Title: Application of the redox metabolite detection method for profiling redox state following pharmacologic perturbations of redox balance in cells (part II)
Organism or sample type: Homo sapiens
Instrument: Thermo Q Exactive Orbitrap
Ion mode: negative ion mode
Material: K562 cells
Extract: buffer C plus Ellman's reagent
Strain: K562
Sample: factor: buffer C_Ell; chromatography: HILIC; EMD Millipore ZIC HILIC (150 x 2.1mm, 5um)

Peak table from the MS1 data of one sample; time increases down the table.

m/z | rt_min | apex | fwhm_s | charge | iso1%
452.096 | 2.27 | 4.4e5 | 7 | 1 | 21
236.093 | 2.27 | 3.7e5 | 6 | 1 | 12
236.002 | 2.27 | 3.5e5 | 12 | 1 | 11
279.992 | 2.27 | 1.7e5 | 10 | - | -
206.004 | 2.27 | 1.4e5 | 11 | - | -
701.537 | 2.27 | 1.1e5 | 26 | - | -
381.124 | 2.27 | 1.1e5 | 9 | - | -
138.056 | 2.27 | 1.1e5 | 9 | - | -
790.542 | 2.27 | 1.0e5 | 17 | - | -
134.047 | 2.27 | 7.5e4 | 15 | - | -
531.086 | 2.27 | 7.5e4 | 10 | - | -
114.934 | 2.27 | 6.6e4 | 13 | - | -
327.181 | 2.27 | 5.4e4 | 11 | - | -
182.046 | 2.31 | 9.9e5 | 13 | 1 | 9
202.109 | 2.31 | 7.6e5 | 19 | - | -
192.013 | 2.31 | 3.1e5 | 11 | - | -
135.057 | 2.31 | 2.1e5 | 19 | - | -
239.056 | 2.31 | 1.6e5 | 13 | 1 | 26
156.983 | 2.31 | 1.1e5 | 9 | - | -
167.048 | 2.31 | 1.1e5 | 11 | - | -
261.134 | 2.31 | 6.1e4 | 6 | - | -
141.983 | 2.35 | 9.4e5 | 13 | - | -
126.991 | 2.35 | 3.1e5 | 13 | - | -
126.996 | 2.35 | 2.6e5 | 11 | - | -
197.013 | 2.35 | 2.5e5 | 13 | - | -
135.030 | 2.35 | 1.7e5 | 75 | - | -
96.970 | 2.35 | 1.3e5 | 34 | - | -
780.581 | 2.35 | 1.1e5 | 11 | - | -
116.960 | 2.35 | 9.7e4 | 67 | - | -
294.135 | 2.35 | 6.1e4 | 17 | - | -
270.044 | 2.35 | 5.8e4 | 6 | - | -
423.966 | 2.37 | 8.2e4 | 11 | - | -
131.060 | 2.38 | 3.7e5 | 15 | - | -
143.980 | 2.38 | 2.7e5 | 15 | - | -
155.979 | 2.38 | 1.9e5 | 11 | - | -
129.063 | 2.38 | 1.3e5 | 9 | - | -
873.676 | 2.38 | 1.1e5 | 43 | - | -
114.056 | 2.38 | 8.7e4 | 39 | - | -
503.982 | 2.38 | 8.5e4 | 15 | - | -
723.521 | 2.38 | 8.0e4 | 19 | - | -
199.010 | 2.38 | 7.8e4 | 11 | - | -
115.004 | 2.38 | 7.7e4 | 17 | - | -
515.982 | 2.38 | 7.1e4 | 13 | - | -
373.992 | 2.38 | 5.7e4 | 6 | - | -
145.051 | 2.38 | 5.7e4 | 11 | - | -
168.013 | 2.42 | 2.6e5 | 15 | - | -
129.061 | 2.42 | 2.5e5 | 9 | - | -
203.002 | 2.42 | 1.5e5 | 9 | - | -
179.000 | 2.42 | 1.5e5 | 9 | - | -
209.990 | 2.42 | 8.5e4 | 11 | - | -
248.973 | 2.42 | 8.0e4 | 9 | - | -
129.039 | 2.42 | 7.4e4 | 9 | - | -
235.134 | 2.42 | 6.8e4 | 14 | - | -
335.017 | 2.42 | 6.5e4 | 11 | - | -
138.020 | 2.45 | 7.2e5 | 26 | 1 | 6
870.592 | 2.45 | 8.8e4 | 17 | - | -
161.046 | 2.45 | 6.7e4 | 13 | - | -
225.077 | 2.45 | 6.4e4 | 14 | - | -
155.108 | 2.45 | 5.4e4 | 28 | - | -
172.992 | 2.49 | 7.5e5 | 11 | - | -
178.984 | 2.49 | 2.5e5 | 15 | - | -
178.999 | 2.49 | 1.9e5 | 15 | - | -
182.082 | 2.49 | 1.2e5 | 22 | - | -
834.590 | 2.49 | 9.2e4 | 17 | - | -
125.024 | 2.49 | 9.2e4 | 9 | - | -
236.125 | 2.49 | 7.4e4 | 16 | - | -
180.999 | 2.49 | 7.2e4 | 11 | - | -
874.678 | 2.49 | 6.8e4 | 17 | - | -
127.077 | 2.49 | 6.0e4 | 32 | - | -
90.971 | 2.49 | 5.9e4 | 22 | - | -
224.083 | 2.49 | 5.9e4 | 5 | - | -
728.528 | 2.49 | 5.7e4 | 9 | - | -
646.988 | 2.49 | 5.6e4 | 19 | - | -
94.993 | 2.49 | 5.6e4 | 15 | - | -
151.040 | 2.53 | 4.9e5 | 13 | - | -
195.066 | 2.53 | 3.2e5 | 13 | - | -
149.000 | 2.53 | 2.7e5 | 9 | - | -
149.994 | 2.53 | 1.6e5 | 15 | - | -
136.017 | 2.53 | 1.2e5 | 9 | - | -
185.155 | 2.53 | 9.9e4 | 47 | - | -
171.012 | 2.53 | 9.0e4 | 9 | - | -
144.111 | 2.53 | 7.8e4 | 54 | - | -
764.531 | 2.53 | 7.7e4 | 15 | - | -
166.985 | 2.53 | 7.5e4 | 11 | - | -
726.548 | 2.53 | 6.9e4 | 11 | - | -
164.036 | 2.53 | 6.6e4 | 13 | - | -
292.192 | 2.53 | 6.6e4 | 9 | - | -
206.082 | 2.56 | 2.3e5 | 24 | - | -
200.003 | 2.56 | 1.3e5 | 13 | - | -
93.035 | 2.56 | 1.3e5 | 86 | - | -
148.987 | 2.56 | 1.2e5 | 13 | - | -
845.646 | 2.56 | 5.5e4 | 13 | - | -
134.047 | 2.60 | 1.0e6 | 6 | - | -
549.951 | 2.60 | 1.5e5 | 15 | - | -
490.882 | 2.60 | 1.2e5 | 27 | 1 | 9
92.022 | 2.60 | 8.2e4 | 19 | - | -
207.139 | 2.60 | 6.2e4 | 19 | - | -
168.030 | 2.60 | 5.4e4 | 19 | - | -
389.987 | 2.62 | 6.8e4 | 17 | - | -
75.009 | 2.63 | 1.0e5 | 41 | - | -
982.565 | 2.63 | 6.9e4 | 15 | - | -
513.155 | 2.65 | 3.1e5 | 33 | - | -
381.982 | 2.65 | 1.6e5 | 14 | 1 | 22
179.000 | 2.67 | 2.9e5 | 47 | - | -
131.071 | 2.67 | 2.6e5 | 17 | - | -
165.056 | 2.67 | 1.7e5 | 15 | - | -
162.993 | 2.67 | 9.0e4 | 63 | - | -
159.030 | 2.67 | 8.2e4 | 15 | - | -
453.099 | 2.67 | 7.7e4 | 15 | - | -
185.082 | 2.67 | 7.0e4 | 13 | - | -
78.011 | 2.67 | 6.6e4 | 47 | - | -
253.145 | 2.67 | 6.6e4 | 41 | - | -
241.120 | 2.67 | 6.5e4 | 22 | - | -
182.010 | 2.67 | 6.4e4 | 26 | - | -
393.042 | 2.67 | 5.7e4 | 9 | - | -
894.590 | 2.67 | 5.5e4 | 9 | - | -
413.943 | 2.69 | 6.3e4 | 16 | - | -
150.002 | 2.71 | 2.2e5 | 73 | - | -
74.025 | 2.71 | 1.9e5 | 19 | - | -
210.023 | 2.71 | 1.4e5 | 13 | - | -
117.929 | 2.71 | 1.3e5 | 73 | - | -
148.024 | 2.71 | 1.1e5 | 63 | - | -
227.140 | 2.71 | 9.6e4 | 32 | - | -
380.065 | 2.71 | 7.7e4 | 13 | - | -
105.022 | 2.71 | 6.4e4 | 17 | - | -
137.036 | 2.71 | 6.2e4 | 28 | - | -
151.000 | 2.71 | 6.0e4 | 15 | - | -
516.182 | 2.71 | 5.6e4 | 19 | - | -
158.082 | 2.74 | 5.1e5 | 17 | - | -
178.984 | 2.74 | 2.5e5 | 24 | - | -
76.970 | 2.74 | 1.9e5 | 88 | - | -
149.994 | 2.74 | 1.8e5 | 52 | - | -
83.014 | 2.74 | 1.5e5 | 11 | - | -
165.997 | 2.74 | 1.4e5 | 65 | - | -
185.112 | 2.74 | 1.1e5 | 84 | - | -
250.145 | 2.74 | 9.8e4 | 53 | - | -
520.072 | 2.74 | 9.6e4 | 12 | 1 | 10
161.009 | 2.74 | 7.7e4 | 52 | - | -
94.993 | 2.74 | 6.6e4 | 28 | - | -
429.023 | 2.74 | 6.0e4 | 22 | - | -
221.946 | 2.74 | 5.6e4 | 6 | - | -
126.012 | 2.78 | 8.4e5 | 13 | 1 | 5
296.083 | 2.78 | 3.3e5 | 12 | 1 | 10
220.065 | 2.78 | 2.0e5 | 16 | - | -
148.988 | 2.78 | 1.5e5 | 26 | - | -
129.044 | 2.78 | 1.4e5 | 13 | - | -
121.983 | 2.78 | 1.4e5 | 65 | - | -
135.045 | 2.78 | 1.0e5 | 34 | - | -
135.002 | 2.78 | 1.0e5 | 41 | - | -
340.204 | 2.78 | 9.3e4 | 55 | - | -
96.977 | 2.78 | 9.1e4 | 28 | - | -
161.046 | 2.78 | 7.1e4 | 43 | - | -
114.934 | 2.78 | 6.6e4 | 13 | - | -
228.932 | 2.78 | 6.0e4 | 10 | - | -
221.155 | 2.78 | 5.7e4 | 19 | - | -
261.150 | 2.78 | 5.4e4 | 6 | - | -
593.173 | 2.78 | 5.4e4 | 8 | - | -
161.989 | 2.81 | 8.8e5 | 84 | - | -
138.020 | 2.81 | 8.2e5 | 11 | - | -
194.011 | 2.81 | 6.6e5 | 86 | - | -
179.989 | 2.81 | 3.6e5 | 84 | - | -
72.009 | 2.81 | 2.3e5 | 9 | - | -
133.995 | 2.81 | 1.8e5 | 73 | - | -
174.102 | 2.81 | 1.8e5 | 11 | - | -
209.046 | 2.81 | 1.3e5 | 15 | - | -
253.061 | 2.81 | 1.0e5 | 12 | - | -
242.176 | 2.81 | 9.8e4 | 15 | - | -
84.009 | 2.81 | 9.8e4 | 47 | - | -
514.159 | 2.81 | 8.8e4 | 24 | - | -
318.065 | 2.81 | 8.7e4 | 13 | - | -
242.013 | 2.81 | 8.2e4 | 11 | - | -
348.978 | 2.81 | 7.6e4 | 23 | 2 | 44
192.013 | 2.81 | 6.8e4 | 13 | - | -
121.998 | 2.81 | 6.8e4 | 15 | - | -
159.103 | 2.81 | 6.2e4 | 24 | - | -
233.103 | 2.81 | 5.5e4 | 6 | - | -
130.017 | 2.81 | 5.5e4 | 17 | - | -
179.000 | 2.85 | 3.1e5 | 37 | - | -
149.000 | 2.85 | 1.7e5 | 19 | - | -
407.002 | 2.85 | 1.6e5 | 18 | 1 | 26
144.030 | 2.85 | 1.4e5 | 19 | - | -
165.992 | 2.85 | 1.2e5 | 47 | - | -
171.066 | 2.85 | 1.0e5 | 58 | - | -
238.109 | 2.85 | 1.0e5 | 4 | - | -
157.051 | 2.85 | 9.0e4 | 17 | - | -
123.999 | 2.85 | 8.0e4 | 19 | - | -
875.627 | 2.85 | 7.7e4 | 13 | - | -
122.025 | 2.85 | 7.2e4 | 30 | - | -
92.022 | 2.85 | 6.3e4 | 9 | - | -
492.876 | 2.85 | 5.4e4 | 6 | - | -
122.007 | 2.89 | 2.2e5 | 67 | - | -
148.988 | 2.89 | 1.6e5 | 22 | - | -
156.067 | 2.89 | 1.5e5 | 19 | - | -
219.969 | 2.89 | 1.1e5 | 34 | - | -
400.164 | 2.89 | 1.0e5 | 18 | 1 | 25
218.985 | 2.89 | 8.6e4 | 52 | - | -
194.049 | 2.89 | 7.6e4 | 11 | - | -
114.056 | 2.89 | 7.3e4 | 9 | - | -
434.070 | 2.89 | 7.2e4 | 15 | - | -
105.019 | 2.89 | 7.1e4 | 26 | - | -
